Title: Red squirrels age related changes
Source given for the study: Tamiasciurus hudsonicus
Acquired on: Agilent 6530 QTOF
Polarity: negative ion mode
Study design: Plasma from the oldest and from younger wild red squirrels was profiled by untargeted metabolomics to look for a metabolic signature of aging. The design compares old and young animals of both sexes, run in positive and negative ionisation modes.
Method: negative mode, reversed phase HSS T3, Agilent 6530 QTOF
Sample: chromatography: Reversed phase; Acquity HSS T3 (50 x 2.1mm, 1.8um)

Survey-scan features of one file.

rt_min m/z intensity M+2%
20.60 453.285 8.3e3 -
20.60 475.268 3.4e3 -
20.60 465.236 1.8e3 -
20.60 248.961 1.6e3 -
20.62 347.198 5.8e3 37
20.62 503.319 2.2e3 -
20.62 101.935 1.7e3 -
20.62 628.330 1.6e3 -
20.62 136.892 1.4e3 -
20.63 349.203 2.1e3 -
20.63 140.986 1.7e3 -
20.64 377.239 2.9e3 -
20.64 549.269 1.6e3 -
20.64 129.936 1.5e3 -
20.65 243.196 2.0e3 -
20.65 164.926 1.8e3 -
20.66 516.282 1.8e3 -
20.67 335.223 4.2e3 -
20.67 221.946 2.1e3 -
20.67 343.995 1.6e3 -
20.70 459.274 3.4e3 -
20.70 427.262 3.0e3 33
20.70 180.973 2.5e3 -
20.70 242.945 1.7e3 -
20.71 102.955 1.9e3 -
20.74 359.222 1.5e3 -
20.75 174.956 6.5e3 -
20.75 625.360 5.4e3 -
20.75 493.282 1.7e3 36
20.76 100.934 9.6e3 -
20.79 335.223 2.5e3 -
20.80 379.250 1.5e3 -
20.80 361.236 1.8e3 -
20.82 589.301 2.8e3 -
20.82 131.945 1.9e3 -
20.82 513.273 1.8e3 -
20.83 604.325 5.5e3 -
20.83 363.251 1.9e3 -
20.84 606.340 4.9e3 11
20.85 521.277 1.5e3 -
20.86 516.294 8.4e3 8
20.87 506.266 3.8e3 37
20.87 584.285 2.3e3 -
20.87 285.206 2.3e3 -
20.87 897.620 2.2e3 -
20.88 548.233 3.9e3 17
20.88 479.303 2.4e3 -
20.89 315.253 3.3e3 -
20.91 611.380 3.2e3 -
20.92 663.359 1.9e3 -
20.93 620.343 2.2e3 -
20.95 503.323 2.4e3 -
20.96 431.317 4.9e3 8
20.96 445.295 2.2e3 -
20.99 606.341 4.0e3 22
20.99 554.317 1.9e3 -
20.99 361.219 1.9e3 -
21.01 337.237 1.7e3 -
21.04 335.223 2.6e3 -
21.06 533.300 1.7e3 -
21.06 317.211 1.6e3 -
21.06 519.317 5.9e3 12
21.07 363.251 1.6e3 -
21.11 473.277 4.4e3 -
21.11 444.213 1.6e3 -
21.12 361.213 1.6e3 -
21.13 134.893 3.8e3 -
21.13 413.285 1.8e3 -
21.13 279.232 1.6e3 -
21.14 415.272 2.0e3 -
21.16 505.337 1.5e3 -
21.17 315.254 4.3e3 -
21.18 295.228 1.0e4 -
21.19 625.360 1.5e3 -
21.20 637.344 3.2e3 -
21.21 250.145 6.1e3 -
21.21 297.205 2.0e3 -
21.24 269.212 2.4e3 -
21.26 663.359 2.0e3 -
21.28 353.229 1.5e3 -
21.29 285.208 6.0e3 -
21.29 351.232 3.8e3 -
21.29 383.244 2.0e3 -
21.30 293.212 3.5e3 -
21.30 333.207 3.0e3 -
21.34 665.374 1.6e3 -
21.36 389.270 2.9e3 -
21.36 405.235 2.1e3 -
21.36 495.326 1.6e3 -
21.41 197.154 2.0e3 -
21.41 455.250 1.6e3 -
21.41 556.331 3.5e3 -
21.41 502.273 1.6e3 -
21.44 337.237 2.6e3 -
21.45 267.196 4.9e3 -
21.45 658.360 2.0e3 19
21.45 669.280 1.7e3 -
21.46 265.149 7.4e3 -
21.46 295.227 6.4e3 -
21.46 533.333 1.9e3 -
21.46 134.893 4.2e3 -
21.46 611.380 2.8e3 -
21.46 339.215 2.1e3 -
21.47 445.261 4.6e3 -
21.47 315.164 3.5e3 -
21.48 331.193 3.4e3 -
21.49 513.279 1.8e3 -
21.51 136.892 1.7e3 -
21.51 512.271 3.9e3 -
21.52 343.192 1.1e4 -
21.52 389.199 5.8e3 -
21.52 299.220 2.6e3 -
21.52 385.201 2.6e3 -
21.52 379.171 1.8e3 -
21.55 475.326 7.1e3 -
21.55 276.160 2.1e3 -
21.55 376.208 1.8e3 -
21.55 164.925 1.5e3 -
21.56 621.328 4.2e3 -
21.56 269.211 3.7e3 -
21.56 753.404 1.7e3 25
21.57 493.172 1.8e3 -
21.58 309.206 7.7e3 -
21.58 591.462 3.8e3 -
21.58 499.193 2.0e3 -
21.59 243.196 9.3e3 -
21.59 479.338 7.4e3 -
21.59 395.154 7.4e3 17
21.59 681.430 5.0e3 -
21.59 378.151 4.2e3 -
21.59 405.264 3.8e3 -
21.59 425.184 3.6e3 -
21.59 671.404 3.0e3 47
21.59 414.128 2.8e3 -
21.59 420.094 2.7e3 -
21.59 931.660 2.3e3 -
21.59 675.412 2.2e3 -
21.59 665.376 2.0e3 26
21.59 421.097 2.0e3 -
21.59 244.199 1.8e3 -
21.59 423.099 1.7e3 -
21.59 749.420 1.4e3 -
21.60 431.204 6.0e3 -
21.60 644.374 2.1e3 -
21.60 422.094 1.7e3 -
21.60 645.382 1.6e3 -
21.61 421.174 2.9e3 -
21.61 529.207 2.4e3 -
21.61 651.377 1.7e3 -
21.62 527.195 6.8e3 -
21.62 659.147 3.2e3 -
21.62 563.170 2.3e3 48
21.63 762.529 7.2e3 -
21.63 562.316 5.4e3 -
21.63 469.261 4.1e3 -
21.64 914.576 2.4e3 -
21.64 584.231 2.2e3 -
21.64 598.247 1.8e3 -
21.65 580.288 8.6e3 11
21.65 979.600 3.0e3 -
21.65 570.259 2.8e3 -
21.65 648.276 2.4e3 -
21.65 452.281 1.8e3 -
21.66 432.312 7.6e3 -
21.66 435.310 4.5e3 -
21.67 475.295 2.9e3 -
21.68 586.316 8.9e3 -
21.68 576.291 1.5e3 -
21.69 271.228 1.1e4 -
21.69 272.230 2.3e3 -
21.70 335.221 2.8e3 -
21.70 341.267 1.9e3 -
21.71 459.274 6.5e3 -
21.71 427.263 5.8e3 -
21.71 783.577 2.6e3 -
21.71 733.499 1.8e3 -
21.71 394.146 1.7e3 -
21.71 378.269 1.4e3 -
21.71 301.218 2.6e3 -
21.71 438.126 2.4e3 -
21.71 444.096 1.7e3 -
21.71 445.101 1.7e3 -
21.72 455.334 2.5e3 -
21.72 498.272 2.5e3 -
21.72 812.544 1.9e3 -
21.73 611.379 3.8e3 12
21.73 606.303 1.8e3 -
21.73 497.327 1.5e3 -
21.74 563.172 3.6e3 42
21.74 530.286 1.7e3 -
21.74 467.310 1.6e3 -
21.75 527.196 9.3e3 -
21.75 223.170 6.0e3 -
21.75 659.147 5.8e3 20
21.75 381.204 2.1e3 -
21.75 365.143 2.0e3 -
21.76 323.223 4.3e3 31
21.76 451.303 2.9e3 -
21.76 320.389 1.5e3 -
21.77 445.167 1.7e3 -
21.77 531.296 1.5e3 -
21.78 411.216 4.5e3 -
21.78 299.219 2.1e3 -
21.79 443.154 2.6e3 -
21.80 459.274 8.2e3 -
21.80 271.229 2.1e3 -
21.80 381.257 2.0e3 -
21.80 313.239 1.7e3 -
21.80 426.152 1.6e3 -
21.80 493.318 1.5e3 84
21.81 552.287 6.7e3 39
21.81 711.520 4.6e3 -
21.81 783.580 3.8e3 -
21.81 630.304 2.7e3 -
21.81 908.602 2.7e3 -
21.81 480.340 1.6e3 -
21.81 491.213 1.5e3 -
21.81 733.502 2.4e3 -
21.81 409.292 2.0e3 -
21.81 770.533 1.6e3 -
21.82 357.203 9.5e3 -
21.82 321.236 9.1e3 -
21.82 661.446 7.0e3 -
21.82 836.544 4.0e3 -
21.82 381.206 3.0e3 -
21.82 301.218 2.5e3 -
21.82 932.600 2.1e3 -
21.82 751.545 1.5e3 -
21.83 576.286 1.1e4 39
21.83 860.545 8.4e3 -
21.83 402.154 4.4e3 -
21.83 380.230 3.3e3 -
21.83 446.228 3.3e3 -
21.83 475.294 3.2e3 -
21.83 685.445 3.0e3 -
21.83 401.189 2.6e3 -
21.83 919.555 2.3e3 -
21.83 884.546 2.1e3 -
21.83 403.174 1.7e3 -
21.83 436.201 1.6e3 -
21.83 478.167 1.5e3 -
21.83 644.278 1.5e3 -
21.83 658.246 1.5e3 -
21.84 474.263 7.1e3 -
21.84 654.304 4.0e3 -
21.84 990.572 3.4e3 -
21.85 487.318 4.3e3 -
21.85 299.151 4.0e3 -
21.85 507.215 3.6e3 34
21.85 267.158 3.0e3 -
21.85 899.516 3.0e3 -
21.85 828.503 2.4e3 -
21.85 966.572 1.9e3 32
21.85 491.327 1.7e3 -
21.85 791.471 1.6e3 -
21.86 517.243 7.7e3 -
21.86 485.233 4.4e3 -
21.86 556.324 2.1e3 -
21.86 585.233 1.8e3 -
21.86 549.180 1.5e3 -
21.86 498.263 1.1e4 -
21.86 239.165 2.7e3 -
21.86 497.338 1.8e3 -
21.87 526.314 9.2e3 -
21.87 284.223 6.3e3 -
21.87 243.198 2.8e3 -
21.87 516.289 2.0e3 -
21.88 333.219 3.3e3 -
21.88 365.232 3.2e3 -
21.88 243.196 3.1e3 -
21.88 285.238 2.8e3 -
21.88 942.568 2.3e3 24
21.89 117.929 1.9e3 -
21.89 871.550 1.5e3 -
21.90 596.276 4.1e3 35
21.90 610.249 3.5e3 -
21.90 624.264 2.5e3 24
21.91 269.212 5.8e3 -
21.91 674.292 2.9e3 -
21.91 790.473 2.6e3 -
21.91 478.300 2.5e3 -
21.91 110.976 1.7e3 -
21.91 325.230 2.1e3 -
21.91 215.033 1.5e3 -
21.92 313.238 9.5e3 -
21.92 405.264 3.7e3 -
21.92 433.294 1.8e3 -
21.92 535.394 1.8e3 -
21.93 271.228 8.8e3 -
21.93 369.212 5.7e3 -
21.93 543.388 4.6e3 -
21.93 880.530 1.7e3 -
21.94 301.218 1.1e4 -
21.94 639.462 9.8e3 18
21.94 379.204 8.7e3 -
21.94 419.154 8.3e3 -
21.94 663.460 6.2e3 20
21.94 455.208 5.4e3 -
21.94 438.128 3.5e3 -
21.94 619.292 2.3e3 -
21.94 729.429 2.2e3 -
21.94 448.156 2.1e3 -
21.94 447.102 1.7e3 -
21.94 473.169 1.7e3 -
21.94 523.191 1.6e3 -
21.94 719.405 1.5e3 -
21.94 115.040 1.5e3 -
21.94 495.329 1.5e3 -
21.95 749.535 8.6e3 -
21.95 293.212 5.4e3 -
21.95 349.238 4.2e3 -
21.95 687.459 2.4e3 -
21.95 403.202 2.4e3 -
21.95 771.517 2.2e3 -
21.95 723.413 1.6e3 -
21.95 517.172 1.5e3 -
21.95 467.160 1.5e3 -
21.95 404.182 1.5e3 -
21.95 956.975 1.4e3 -
21.96 381.222 8.5e3 -
21.96 445.170 3.1e3 -
21.96 132.938 1.6e3 -
21.96 922.616 1.5e3 49
21.96 773.533 1.5e3 -
21.96 325.238 5.9e3 -
21.96 337.238 4.1e3 -
21.96 421.167 2.4e3 -
21.96 466.283 1.9e3 -
21.97 389.232 5.7e3 -
21.97 413.232 3.9e3 17
21.97 128.950 1.9e3 -
21.97 303.232 1.7e3 -
21.97 534.269 1.6e3 -
21.97 457.221 1.6e3 -
21.98 323.248 2.9e3 -
21.98 457.306 1.5e3 -
21.99 295.228 7.1e3 -
21.99 542.295 2.0e3 -
21.99 400.250 2.0e3 -
21.99 98.939 1.7e3 -
22.00 840.574 7.9e3 -
22.00 838.560 5.6e3 -
22.00 503.331 2.0e3 -
22.01 622.290 6.5e3 42
22.01 249.150 6.5e3 -
22.01 636.263 6.3e3 -
22.01 650.278 5.8e3 17
22.01 864.575 5.5e3 22
22.01 700.306 5.4e3 13
22.01 504.314 3.8e3 -
22.01 950.647 3.1e3 -
22.01 694.288 2.6e3 -
22.01 690.277 2.1e3 47
22.01 768.293 2.0e3 -
22.01 816.488 2.3e3 -
22.01 433.313 2.3e3 -
22.02 383.225 8.1e3 -
22.02 173.927 2.3e3 -
22.02 521.346 2.1e3 -
22.02 519.307 1.6e3 -
22.03 516.287 1.0e4 42
22.03 507.327 5.9e3 -
22.03 995.611 3.2e3 -
22.03 508.320 2.3e3 -
22.03 543.305 1.9e3 -
22.03 598.249 1.4e3 -
22.04 656.318 9.6e3 14
22.04 594.305 4.4e3 -
22.04 553.328 3.1e3 -
22.04 544.274 3.0e3 -
22.04 646.292 2.7e3 -
22.04 660.262 2.6e3 -
22.04 862.555 2.6e3 -
22.04 724.303 2.4e3 -
22.04 353.193 2.2e3 -
22.04 662.290 1.7e3 -
22.04 957.594 1.6e3 -
22.05 380.257 7.0e3 -
22.05 381.258 5.1e3 -
22.05 602.303 3.5e3 -
22.05 480.338 1.7e3 -
22.05 447.305 1.5e3 -
22.06 498.321 3.2e3 -
22.06 583.318 2.0e3 -
22.06 129.936 1.7e3 -
22.06 568.354 1.5e3 -
22.06 568.268 3.9e3 -
22.06 591.348 3.6e3 -
22.06 407.280 3.2e3 -
22.06 163.897 1.9e3 -
22.06 600.208 1.8e3 -
22.07 144.923 7.8e3 16
22.07 479.336 5.2e3 -
22.07 552.331 3.1e3 -
22.07 119.908 1.7e3 -
22.07 558.239 1.7e3 -
22.07 592.266 1.6e3 -
22.08 378.267 4.2e3 -
22.08 309.173 3.1e3 -
22.08 505.349 2.2e3 -
